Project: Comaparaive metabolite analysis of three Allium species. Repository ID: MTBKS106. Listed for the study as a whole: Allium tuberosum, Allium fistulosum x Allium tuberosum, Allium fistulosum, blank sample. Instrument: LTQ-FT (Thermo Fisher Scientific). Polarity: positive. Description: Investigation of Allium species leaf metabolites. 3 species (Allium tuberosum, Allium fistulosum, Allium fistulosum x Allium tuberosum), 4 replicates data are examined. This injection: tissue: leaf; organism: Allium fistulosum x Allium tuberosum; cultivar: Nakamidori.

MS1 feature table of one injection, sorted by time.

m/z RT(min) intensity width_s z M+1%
380.033 5.44 3.6e4 33 - -
816.971 5.44 1.8e4 9 - -
609.314 5.54 2.1e4 51 - -
309.990 5.61 1.9e4 6 - -
376.039 5.64 9.1e4 32 - -
379.039 5.64 1.8e4 54 - -
821.411 5.67 1.7e4 65 - -
311.992 5.72 2.1e4 44 - -
313.992 5.77 2.4e4 51 - -
553.932 5.82 1.8e4 26 - -
267.952 5.92 5.0e4 9 - -
821.410 5.92 1.9e4 20 2 83
821.902 5.92 1.6e4 18 2 54
265.954 5.94 7.6e4 29 - -
610.295 5.94 6.7e4 15 - -
553.598 5.94 6.5e4 89 - -
812.423 5.94 5.9e4 15 - -
540.614 5.94 4.6e4 6 3 80
811.379 5.94 4.4e4 21 - -
309.993 5.94 3.8e4 30 - -
380.033 5.94 3.3e4 11 - -
1101.667 5.94 3.1e4 63 - -
547.937 5.94 2.0e4 26 - -
540.605 5.94 1.9e4 6 - -
810.476 5.94 1.7e4 32 - -
480.985 5.94 1.5e4 7 - -
1185.656 5.97 1.7e4 21 - -
860.965 5.97 1.7e4 142 - -
610.275 6.07 1.0e5 9 - -
311.992 6.07 1.7e4 13 - -
325.109 6.20 5.1e4 6 - -
667.229 6.20 4.9e4 6 - -
723.196 6.20 3.0e4 6 - -
576.098 6.20 2.0e4 15 - -
611.168 6.20 1.8e4 15 - -
388.094 6.22 6.0e4 10 2 45
204.087 6.22 4.0e4 10 - -
594.109 6.22 3.2e4 10 - -
478.125 6.25 4.8e4 10 - -
639.234 6.25 2.4e4 9 - -
462.182 6.28 7.7e4 8 - -
414.045 6.28 5.7e4 12 - -
249.206 6.28 5.4e4 7 - -
657.244 6.28 3.2e4 9 - -
353.084 6.31 6.0e4 7 - -
413.105 6.31 3.3e4 7 - -
332.155 6.31 2.4e4 7 - -
624.083 6.31 2.0e4 10 - -
445.027 6.34 2.3e4 12 - -
625.091 6.34 2.1e4 9 - -
444.019 6.34 1.7e4 14 - -
606.073 6.34 1.6e4 14 - -
378.035 6.37 1.1e5 15 - -
1189.432 6.37 5.6e4 9 - -
285.118 6.40 8.2e4 9 - -
811.918 6.40 2.4e4 9 - -
157.097 6.42 7.9e4 5 - -
441.100 6.42 2.5e4 9 - -
1103.698 6.42 2.2e4 20 - -
746.326 6.45 4.3e4 9 - -
620.238 6.48 7.0e4 7 - -
360.154 6.48 2.1e4 11 - -
157.097 6.51 1.1e5 7 - -
364.269 6.51 8.7e4 11 - -
490.176 6.54 7.8e4 14 - -
343.123 6.54 7.6e4 14 - -
487.165 6.54 6.4e4 7 - -
1225.872 6.57 9.0e4 9 - -
847.292 6.57 5.9e4 9 - -
505.176 6.57 5.0e4 9 - -
523.186 6.57 4.2e4 11 - -
1044.381 6.60 1.0e5 13 1 44
370.083 6.60 9.5e4 9 2 30
783.216 6.60 9.3e4 14 - -
1080.266 6.60 6.9e4 11 - -
1065.310 6.60 4.6e4 11 1 53
205.118 6.64 9.0e4 7 - -
441.100 6.64 3.0e4 8 - -
981.975 6.64 2.7e4 9 - -
195.088 6.64 2.3e4 25 - -
443.048 6.64 2.1e4 7 - -
381.083 6.64 1.9e4 9 - -
249.206 6.67 6.9e4 21 - -
503.070 6.69 8.2e4 7 - -
330.139 6.69 6.7e4 8 - -
502.061 6.69 4.4e4 6 - -
1118.721 6.69 2.0e4 16 - -
295.102 6.69 1.8e4 12 - -
380.032 6.72 1.1e5 21 1 19
315.093 6.72 4.4e4 20 - -
351.069 6.72 4.2e4 8 - -
464.130 6.72 2.3e4 29 - -
602.077 6.72 1.9e4 10 - -
406.138 6.72 1.7e4 11 - -
543.132 6.72 1.5e4 8 - -
1101.696 6.75 6.2e4 14 1 75
389.112 6.75 6.0e4 34 - -
265.972 6.75 3.4e4 8 - -
522.203 6.75 3.0e4 6 - -
480.157 6.75 2.8e4 18 - -
811.917 6.75 2.7e4 15 - -
294.264 6.75 2.6e4 15 - -
554.176 6.75 2.5e4 13 - -
241.074 6.75 2.5e4 11 - -
340.123 6.75 2.2e4 9 - -
540.947 6.75 1.6e4 13 - -
263.016 6.77 8.1e4 9 - -
225.060 6.77 3.4e4 9 - -
810.399 6.77 2.4e4 21 - -
391.284 6.77 2.4e4 16 - -
1495.675 6.77 1.8e4 11 - -
1027.382 6.77 1.6e4 6 - -
810.935 6.77 1.6e4 17 - -
242.087 6.80 1.1e5 7 - -
537.150 6.80 5.4e4 23 - -
379.038 6.80 4.7e4 21 - -
270.118 6.80 4.6e4 8 - -
540.612 6.80 3.5e4 6 - -
195.088 6.80 3.4e4 9 - -
308.006 6.82 3.0e4 11 - -
349.033 6.82 2.7e4 9 - -
324.207 6.82 1.6e4 6 - -
376.030 6.82 1.6e4 37 - -
474.163 6.92 1.1e5 7 - -
682.221 6.92 1.0e5 7 - -
942.274 6.94 1.1e5 5 - -
249.206 7.01 5.5e4 13 - -
321.961 7.04 4.2e4 23 - -
389.111 7.07 5.3e4 93 - -
463.130 7.10 9.0e4 173 - -
382.080 7.10 4.1e4 10 - -
195.087 7.10 2.7e4 13 - -
237.060 7.12 7.6e4 6 - -
1102.694 7.12 4.7e4 28 - -
222.061 7.12 3.2e4 10 - -
649.217 7.15 8.1e4 18 1 24
464.130 7.18 2.7e4 32 - -
582.206 7.23 2.3e4 20 - -
195.087 7.29 2.8e4 17 - -
376.028 7.29 2.1e4 40 - -
1103.697 7.32 1.7e4 7 - -
224.012 7.35 2.8e4 25 - -
539.625 7.35 2.4e4 23 - -
249.206 7.38 5.9e4 38 - -
275.980 7.38 2.7e4 17 - -
810.373 7.38 2.6e4 27 - -
235.180 7.40 1.1e5 9 - -
271.001 7.40 4.1e4 32 - -
465.127 7.40 2.1e4 32 - -
378.025 7.40 1.8e4 37 - -
810.934 7.43 2.0e4 20 - -
538.148 7.43 1.6e4 14 - -
531.064 7.46 3.9e4 10 - -
198.185 7.46 1.8e4 38 - -
241.074 7.46 1.6e4 34 - -
811.416 7.49 8.8e4 45 - -
397.042 7.49 5.0e4 10 - -
438.069 7.49 4.4e4 10 - -
605.137 7.49 4.1e4 7 - -
811.917 7.49 3.9e4 32 - -
810.875 7.49 2.5e4 15 - -
612.208 7.49 2.2e4 14 - -
406.138 7.49 2.1e4 67 - -
610.210 7.49 2.0e4 24 - -
609.290 7.52 4.9e4 29 - -
739.157 7.52 4.8e4 10 - -
609.258 7.52 4.1e4 10 - -
611.286 7.52 3.1e4 35 - -
443.048 7.52 2.3e4 12 - -
379.967 7.57 4.3e4 10 - -
628.195 7.57 2.1e4 23 - -
540.612 7.60 2.2e4 27 - -
377.041 7.63 3.6e4 183 - -
380.975 7.63 2.8e4 15 - -
378.039 7.63 2.2e4 150 - -
324.207 7.63 2.0e4 20 - -
480.157 7.66 4.4e4 63 - -
536.957 7.66 2.7e4 16 - -
1119.725 7.66 1.7e4 18 - -
610.297 7.66 1.7e4 11 - -
150.058 7.66 1.6e4 8 - -
647.026 7.66 1.5e4 38 - -
210.061 7.68 9.4e4 8 - -
524.102 7.68 5.0e4 28 - -
619.044 7.68 4.1e4 38 - -
437.984 7.68 2.0e4 28 - -
801.307 7.68 1.8e4 26 - -
437.960 7.68 1.5e4 16 - -
855.170 7.71 5.5e4 39 - -
236.184 7.71 2.6e4 47 - -
1084.039 7.71 2.4e4 16 - -
524.604 7.71 1.5e4 25 - -
230.990 7.74 7.2e4 11 - -
839.102 7.74 5.0e4 26 1 34
875.946 7.74 4.6e4 25 - -
423.017 7.74 3.9e4 25 - -
516.068 7.74 2.4e4 21 - -
708.095 7.74 2.0e4 20 - -
609.300 7.74 1.9e4 64 - -
480.007 7.74 1.8e4 21 - -
